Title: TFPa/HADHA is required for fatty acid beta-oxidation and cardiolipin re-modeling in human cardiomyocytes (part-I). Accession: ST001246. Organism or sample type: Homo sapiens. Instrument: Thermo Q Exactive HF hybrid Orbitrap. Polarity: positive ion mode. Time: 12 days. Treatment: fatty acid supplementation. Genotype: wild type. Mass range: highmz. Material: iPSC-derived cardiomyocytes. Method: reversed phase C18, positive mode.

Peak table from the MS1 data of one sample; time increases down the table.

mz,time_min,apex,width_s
1932.475,6.00,9.7e4,2
1666.186,6.00,9.6e4,3
1242.380,6.00,9.5e4,4
1262.363,6.00,8.3e4,4
1656.653,6.00,7.2e4,1
1940.953,6.00,7.2e4,3
1940.444,6.00,7.2e4,5
1960.974,6.01,1.8e5,5
1633.675,6.01,1.3e5,5
1683.184,6.01,9.3e4,4
1579.681,6.02,2.4e5,5
1638.709,6.02,1.1e5,2
1246.899,6.02,8.7e4,3
1240.363,6.02,8.4e4,5
1934.466,6.02,7.8e4,3
1230.378,6.02,7.6e4,2
1974.487,6.03,3.7e5,4
1986.497,6.03,3.4e5,4
1576.471,6.03,3.4e5,4
1997.502,6.03,3.4e5,3
1975.990,6.03,3.2e5,4
1656.164,6.03,2.9e5,4
1627.693,6.03,2.8e5,3
1992.010,6.03,2.7e5,3
1577.421,6.03,2.7e5,4
1982.025,6.03,2.7e5,2
1962.486,6.03,2.7e5,3
1217.432,6.03,2.7e5,4
1978.476,6.03,2.6e5,5
1994.993,6.03,2.5e5,3
1612.729,6.03,2.5e5,3
1983.465,6.03,2.4e5,5
1233.386,6.03,2.2e5,4
1577.034,6.03,2.1e5,3
1595.685,6.03,2.1e5,3
1984.987,6.03,2.1e5,4
1982.990,6.03,2.0e5,3
1640.701,6.03,2.0e5,3
1987.999,6.03,1.9e5,3
1201.896,6.03,1.9e5,3
